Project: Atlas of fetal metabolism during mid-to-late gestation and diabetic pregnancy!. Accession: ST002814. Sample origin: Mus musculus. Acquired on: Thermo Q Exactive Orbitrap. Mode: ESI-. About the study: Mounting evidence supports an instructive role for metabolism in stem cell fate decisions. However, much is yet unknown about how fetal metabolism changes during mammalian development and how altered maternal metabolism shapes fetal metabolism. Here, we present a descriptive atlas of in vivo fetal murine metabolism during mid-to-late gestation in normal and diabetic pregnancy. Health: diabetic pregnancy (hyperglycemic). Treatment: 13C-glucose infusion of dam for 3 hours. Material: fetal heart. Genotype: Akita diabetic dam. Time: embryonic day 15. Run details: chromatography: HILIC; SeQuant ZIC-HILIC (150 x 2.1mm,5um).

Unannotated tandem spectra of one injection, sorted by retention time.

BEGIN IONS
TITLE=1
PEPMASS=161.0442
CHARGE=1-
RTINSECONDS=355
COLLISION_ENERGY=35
71.0126 100
96.9643 87
103.0020 84
101.0230 66
END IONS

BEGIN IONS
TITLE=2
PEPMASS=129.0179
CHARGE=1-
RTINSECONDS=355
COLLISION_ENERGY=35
88.0389 100
87.0436 31
83.9044 7
57.0331 6
58.0277 5
END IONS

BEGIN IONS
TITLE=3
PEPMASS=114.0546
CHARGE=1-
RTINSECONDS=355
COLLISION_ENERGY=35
114.0546 100
66.0335 2
112.0388 1
86.0231 1
END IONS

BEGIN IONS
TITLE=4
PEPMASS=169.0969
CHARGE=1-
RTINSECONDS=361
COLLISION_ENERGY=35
169.0968 100
71.0122 7
125.0958 4
116.9463 3
81.9515 3
161.0961 3
92.8609 2
65.0964 2
END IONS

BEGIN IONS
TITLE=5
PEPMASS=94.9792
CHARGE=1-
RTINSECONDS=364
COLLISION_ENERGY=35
76.9685 100
94.9791 67
END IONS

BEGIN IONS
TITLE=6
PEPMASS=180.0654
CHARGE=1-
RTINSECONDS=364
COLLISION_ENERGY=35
163.0387 100
180.0653 92
119.0488 60
72.0076 29
93.0331 23
162.0216 10
74.0232 3
107.0483 2
134.0595 2
106.0406 2
108.0200 2
136.0752 1
75.0071 1
162.0551 1
END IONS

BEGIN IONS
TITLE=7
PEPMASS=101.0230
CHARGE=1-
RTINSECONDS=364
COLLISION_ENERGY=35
56.9944 100
60.9917 61
99.0417 3
57.0332 3
71.0125 3
78.9727 2
101.0230 2
END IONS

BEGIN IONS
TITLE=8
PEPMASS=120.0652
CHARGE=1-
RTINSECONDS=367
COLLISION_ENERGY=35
70.0283 100
86.0232 15
120.0651 15
72.0440 2
72.0077 1
END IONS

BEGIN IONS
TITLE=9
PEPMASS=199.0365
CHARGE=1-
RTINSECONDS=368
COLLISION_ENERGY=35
62.9627 100
199.0364 98
128.9954 74
80.9732 27
68.9943 18
58.9924 16
146.9862 10
78.9574 1
130.9909 1
END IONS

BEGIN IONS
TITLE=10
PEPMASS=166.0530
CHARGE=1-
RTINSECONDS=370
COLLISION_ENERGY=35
166.0530 100
79.9559 34
80.9637 3
79.9762 1
END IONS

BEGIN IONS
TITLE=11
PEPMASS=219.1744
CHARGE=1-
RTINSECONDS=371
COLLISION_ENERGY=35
219.1746 100
219.0901 1
219.2693 1
219.1297 1
219.2462 1
END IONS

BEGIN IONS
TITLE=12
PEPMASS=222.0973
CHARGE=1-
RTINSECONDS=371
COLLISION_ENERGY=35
60.9917 100
73.0280 34
101.0229 32
71.0124 12
59.9839 11
130.0494 10
57.0331 9
59.0124 8
84.0440 6
87.0074 6
83.0124 5
166.0537 1
END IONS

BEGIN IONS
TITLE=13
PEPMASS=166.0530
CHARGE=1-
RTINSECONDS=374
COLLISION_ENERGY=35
81.9517 100
151.0502 46
103.9379 9
82.9594 8
122.9737 8
79.9557 8
145.0373 8
160.9373 7
65.0615 6
END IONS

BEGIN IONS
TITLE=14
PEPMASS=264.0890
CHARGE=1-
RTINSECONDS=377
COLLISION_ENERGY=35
146.0615 100
264.0887 99
143.0141 28
117.0180 7
204.0677 7
128.0510 4
89.0231 3
75.0072 2
98.0407 2
144.0654 1
82.0649 1
73.0280 1
111.0550 1
59.0123 1
END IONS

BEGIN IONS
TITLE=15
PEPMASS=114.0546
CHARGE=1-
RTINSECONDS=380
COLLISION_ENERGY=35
114.0546 100
66.0334 2
86.0232 1
86.0312 1
70.0283 1
96.1241 1
61.0298 1
END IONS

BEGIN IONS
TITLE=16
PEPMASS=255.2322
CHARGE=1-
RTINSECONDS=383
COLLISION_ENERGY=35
255.2321 100
255.2764 2
255.1225 1
255.1928 1
255.2859 1
255.1722 1
END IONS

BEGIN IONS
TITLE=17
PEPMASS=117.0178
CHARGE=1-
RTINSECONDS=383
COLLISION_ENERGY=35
60.9917 100
73.0280 90
72.9682 36
117.0180 20
59.0124 14
101.8643 8
78.0509 7
71.0125 7
END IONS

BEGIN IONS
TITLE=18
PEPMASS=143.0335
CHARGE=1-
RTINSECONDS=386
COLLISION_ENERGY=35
56.9944 100
88.0388 42
101.0592 21
101.0705 14
100.9842 13
71.0125 12
60.9916 11
83.0485 9
54.9801 9
57.0329 8
END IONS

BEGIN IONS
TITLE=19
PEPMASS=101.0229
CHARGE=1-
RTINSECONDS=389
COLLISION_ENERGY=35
56.9944 100
60.9917 58
99.0411 5
73.0280 4
101.0232 4
71.0124 4
57.0332 4
59.0124 2
57.9551 2
END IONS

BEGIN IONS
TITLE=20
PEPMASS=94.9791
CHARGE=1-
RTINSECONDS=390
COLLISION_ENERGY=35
76.9685 100
94.9791 72
END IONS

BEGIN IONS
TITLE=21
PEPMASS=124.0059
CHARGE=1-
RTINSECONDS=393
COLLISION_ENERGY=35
124.0059 100
79.9560 43
87.9238 16
117.1259 15
63.0748 13
END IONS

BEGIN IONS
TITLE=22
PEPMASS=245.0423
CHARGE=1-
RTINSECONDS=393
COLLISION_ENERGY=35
152.9944 100
171.0050 50
245.0423 49
78.9575 35
96.9680 2
60.9917 2
152.9736 1
152.9461 1
129.1018 1
END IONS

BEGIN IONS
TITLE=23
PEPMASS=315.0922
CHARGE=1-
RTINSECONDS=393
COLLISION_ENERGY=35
135.0284 100
75.0073 14
89.0229 4
117.0181 3
134.9875 2
72.9916 1
59.0125 1
135.0069 1
END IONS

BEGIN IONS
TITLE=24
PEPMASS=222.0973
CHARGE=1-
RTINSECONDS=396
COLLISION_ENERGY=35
60.9917 100
73.0280 44
101.0229 28
71.0123 16
59.9838 12
59.0123 10
130.0495 10
57.0329 8
83.0122 7
87.0071 7
166.0527 5
219.1411 3
55.9621 2
91.0330 2
END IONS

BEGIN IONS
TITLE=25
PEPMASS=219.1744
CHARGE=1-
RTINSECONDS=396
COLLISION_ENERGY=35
219.1745 100
148.9996 2
157.0102 2
175.0217 1
154.9951 1
END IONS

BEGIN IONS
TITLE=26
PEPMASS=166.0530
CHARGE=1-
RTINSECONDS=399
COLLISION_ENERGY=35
166.0529 100
79.9558 34
80.9637 3
76.0108 1
75.0073 1
END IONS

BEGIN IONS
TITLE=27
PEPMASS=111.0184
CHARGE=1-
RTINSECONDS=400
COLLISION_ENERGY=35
80.9636 100
111.0185 93
59.8231 10
56.0698 10
72.7872 10
50.6295 9
END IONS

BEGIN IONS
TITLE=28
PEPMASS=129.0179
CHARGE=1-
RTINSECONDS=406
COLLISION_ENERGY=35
85.0280 100
58.9924 81
67.0175 80
68.9942 69
57.0332 29
129.0171 17
83.0124 6
71.0122 5
84.0285 3
55.0173 2
END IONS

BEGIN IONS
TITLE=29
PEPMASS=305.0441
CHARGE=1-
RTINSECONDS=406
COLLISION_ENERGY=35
94.9236 100
92.9264 12
143.0445 9
196.0641 7
166.0536 7
74.0230 3
212.8605 3
160.0061 3
86.0237 2
92.9525 2
END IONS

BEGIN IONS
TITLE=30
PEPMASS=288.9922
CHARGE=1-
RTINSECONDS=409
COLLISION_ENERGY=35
78.9174 100
232.9238 2
133.0593 2
END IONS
